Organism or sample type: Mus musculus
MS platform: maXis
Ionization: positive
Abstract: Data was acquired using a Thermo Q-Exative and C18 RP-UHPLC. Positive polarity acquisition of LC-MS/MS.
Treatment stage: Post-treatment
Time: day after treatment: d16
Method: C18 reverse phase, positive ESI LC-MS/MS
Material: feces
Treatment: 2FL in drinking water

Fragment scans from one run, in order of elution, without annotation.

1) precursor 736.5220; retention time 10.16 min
# dominant (above 50% of base peak)
736.5227
# minor (below 15%)
99.0829	117.0946	347.2129	352.2304	361.2344	377.2328	440.2869	446.2979	477.3192	504.3463	511.3559	579.3889	673.1466	687.8286	688.1557	688.5038	733.5177

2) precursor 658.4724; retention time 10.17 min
# dominant (above 50% of base peak)
658.4692
# minor (below 15%)
87.0473	108.0911	117.0956	157.1289	175.1411	186.1302	313.2042	331.2205	361.2338	389.2629	419.2745	438.3051	447.3089	477.3174	482.3299	563.3996	656.4473

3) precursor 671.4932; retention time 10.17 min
# dominant (above 50% of base peak)
371.2529	389.2653	417.2806	446.3025	447.3090	621.4421
# intermediate (15-50%)
115.0788	117.0974	313.2086	380.2592	388.2597	405.2582	409.2829	419.2777	475.3248	505.3511	563.3957	637.4390

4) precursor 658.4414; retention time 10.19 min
# dominant (above 50% of base peak)
658.4404
# minor (below 15%)
115.0741	157.1225	175.1325	186.1225	313.1998	366.2308	371.2363	380.2448	389.2472	438.2867	447.2898	482.3064	505.3362	535.3425	563.3687	621.4117	651.4285

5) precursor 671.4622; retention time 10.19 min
# dominant (above 50% of base peak)
313.1938	347.2026	389.2496	405.2446	409.2601	417.2573	446.2802	447.2895	463.2801	467.3097	475.3008	504.3201	505.3315	563.3696	668.1100
# intermediate (15-50%)
388.2386	438.2807	496.3216

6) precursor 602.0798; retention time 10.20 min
# dominant (above 50% of base peak)
389.2497	409.2624	438.2857	447.2893	467.3047	496.8250
# intermediate (15-50%)
117.0896	313.1936	331.2072	371.2392	380.2397	409.7664	448.2930	467.8054	496.3259	505.3343	506.3287	563.3722

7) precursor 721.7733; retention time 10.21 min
# dominant (above 50% of base peak)
721.7729
# minor (below 15%)
99.0723	117.0835	313.1804	371.7268	389.2199	417.2375	432.2477	438.2537	446.2586	447.2629	453.2582	475.2736	672.7392	673.0820	673.4098	673.7467	686.1571

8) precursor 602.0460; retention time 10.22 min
# dominant (above 50% of base peak)
389.2240	409.2413	438.2565	438.7599	447.2668	467.2745	505.3010
# intermediate (15-50%)
117.0843	175.1232	351.1967	380.2242	380.7190	400.2339	409.7405	410.2427	429.2562	445.2459	563.3341

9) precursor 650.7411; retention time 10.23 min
# dominant (above 50% of base peak)
351.1985	361.1934	366.2062	380.2234	389.2251	395.2259	419.2340	424.7490	431.2488	438.2573	453.2666	453.7670	467.2769	482.2827	511.2943	593.3507
# intermediate (15-50%)
380.7192	447.2629

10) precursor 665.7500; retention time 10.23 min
# dominant (above 50% of base peak)
117.0845	175.1218	351.2044	389.2231	409.2379	447.2635	563.3423	609.3743	663.8938	664.1411
# intermediate (15-50%)
158.9544	388.2148	504.2900	504.7968	621.3865	643.7314	648.3949	663.7313

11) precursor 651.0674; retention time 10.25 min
# dominant (above 50% of base peak)
115.0668	117.0823	331.1818	337.1758	371.2065	380.2171	380.7123	389.2244	395.2181	419.2301	424.2398	431.2424	447.2569	453.2591	467.2699	482.2759	511.2973	648.3807

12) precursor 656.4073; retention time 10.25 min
# dominant (above 50% of base peak)
117.0825	361.1969	389.2227	409.2349	438.2530	447.2572	453.2560	453.7616	467.2668	477.2675	505.2975	511.2954	511.7922	569.3289	621.3694	653.0490	653.1312	653.3848

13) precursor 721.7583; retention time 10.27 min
# dominant (above 50% of base peak)
721.7582
# minor (below 15%)
87.0396	117.0811	186.1081	233.1538	374.1935	377.1793	389.2153	409.2296	432.2339	435.2208	438.2509	447.2527	461.2521	490.2641	505.2907	548.3085	719.4194

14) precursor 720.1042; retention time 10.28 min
# dominant (above 50% of base peak)
716.4123	716.7442	717.0812
# intermediate (15-50%)
371.2039	380.2113	389.2199	409.2378	432.2367	438.2518	439.2478	447.2574	461.2503	490.2719	505.2900	519.2911	577.3318	621.3644	717.4110

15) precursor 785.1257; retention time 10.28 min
# dominant (above 50% of base peak)
785.1265
# minor (below 15%)
87.0385	288.1637	363.1725	373.2010	475.2679	497.2665	606.3336	707.0853	721.4260	722.1011	731.4193	736.0991	736.4328	736.7620	737.0966	737.4305	738.3893

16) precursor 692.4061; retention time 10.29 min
# dominant (above 50% of base peak)
692.4071
# minor (below 15%)
108.0724	115.0641	117.0815	158.1157	166.1089	387.2058	389.2151	405.2114	446.2459	446.7482	447.2545	518.3049	563.3360	621.3607	643.7166	644.3785	679.4003

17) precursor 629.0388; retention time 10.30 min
# dominant (above 50% of base peak)
629.0372
# minor (below 15%)
117.0807	157.1107	158.9508	331.1809	351.1938	371.2149	389.2167	409.2342	438.2459	447.2530	491.2772	495.2874	496.2872	505.2894	563.3264	621.3628	627.3630

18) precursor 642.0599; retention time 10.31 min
# dominant (above 50% of base peak)
117.0801	344.1813	373.7053	375.2034	389.2179	431.2357	433.2390	447.2535	489.2800	491.2728	505.2900	563.3297	607.3469
# intermediate (15-50%)
402.2235	431.7464	438.2529	460.2599	460.7609

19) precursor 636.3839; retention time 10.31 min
# dominant (above 50% of base peak)
117.0807	175.1182	373.2027	375.2030	389.2192	402.2217	409.2285	431.2436	433.2393	438.2478	447.2548	460.2583	460.7610	467.2660	489.2800	491.2715	496.2889	518.2966

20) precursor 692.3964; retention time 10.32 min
# dominant (above 50% of base peak)
692.3967
# minor (below 15%)
115.0641	117.0782	313.1678	395.2080	405.2083	417.2220	447.2478	475.2605	482.7628	504.2747	505.2818	563.3177	593.3339	643.3639	643.6995	644.3818	679.3882

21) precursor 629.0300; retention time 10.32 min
# dominant (above 50% of base peak)
629.0291
# minor (below 15%)
115.0616	331.1746	342.1833	351.1895	371.2019	380.2055	389.2088	409.2227	438.2403	447.2470	467.2626	505.2816	554.3126	563.3180	621.3560	622.3591	627.3442

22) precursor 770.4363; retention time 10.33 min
# dominant (above 50% of base peak)
770.4375
# minor (below 15%)
157.1052	177.0991	233.1511	237.1325	395.2078	432.2195	446.2394	468.2489	490.2628	563.3203	692.7206	706.7364	711.3692	721.4113	721.7394	722.0759	722.7526

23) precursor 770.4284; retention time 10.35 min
# dominant (above 50% of base peak)
770.4296
# minor (below 15%)
373.1981	380.1930	419.2195	454.2234	533.2766	678.3799	692.0693	692.4833	692.7237	716.0575	721.3937	721.7438	722.0695	722.3986	726.7325	727.4115	734.1356

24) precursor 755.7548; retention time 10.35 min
# dominant (above 50% of base peak)
755.7556
# minor (below 15%)
133.0727	344.1761	381.1904	395.2094	431.2270	475.2455	482.2612	533.2943	555.2909	692.0544	701.7107	706.7228	707.0646	707.3990	707.7296	708.0788	753.4302

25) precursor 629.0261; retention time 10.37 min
# dominant (above 50% of base peak)
629.0258
# minor (below 15%)
255.1295	313.1646	331.1750	371.1990	380.2049	380.7105	389.2083	390.2140	409.2222	438.2378	447.2440	448.2456	467.2529	505.2783	563.3155	621.3501	622.3535

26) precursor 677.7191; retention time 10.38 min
# dominant (above 50% of base peak)
677.7192
# minor (below 15%)
357.1839	380.2025	389.2074	409.2216	419.2152	447.2425	453.2421	477.2521	505.2816	511.2774	563.3185	593.3268	594.3210	651.3540	674.8700	675.1218	675.3622

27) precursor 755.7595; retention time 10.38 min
# dominant (above 50% of base peak)
755.7598
# minor (below 15%)
117.0772	177.0924	410.2142	425.2099	439.2283	483.2476	497.7603	621.3578	677.3811	692.3853	706.7261	707.0667	707.3931	707.7311	709.0416	711.3704	753.4130

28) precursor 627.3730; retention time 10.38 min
# dominant (above 50% of base peak)
389.2080	438.2401	447.2441	467.2562	505.2803	563.3162	621.3492
# intermediate (15-50%)
117.0784	175.1119	186.1027	313.1652	331.1693	342.1808	380.2061	409.2235	496.2725	496.7745	564.3171

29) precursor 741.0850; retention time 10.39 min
# dominant (above 50% of base peak)
741.0842
# minor (below 15%)
99.0663	115.0618	191.1092	395.2062	433.2354	446.2391	460.2639	475.2430	489.2630	609.3120	677.7262	692.0554	692.3906	692.7243	693.0681	693.3976	738.0725

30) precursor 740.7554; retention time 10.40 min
# dominant (above 50% of base peak)
740.7550
# minor (below 15%)
117.0785	388.2088	432.2223	446.2368	482.2600	497.7722	504.2697	506.2834	519.2836	628.6979	677.3825	692.0587	692.3984	692.7280	693.0641	693.4068	737.4272
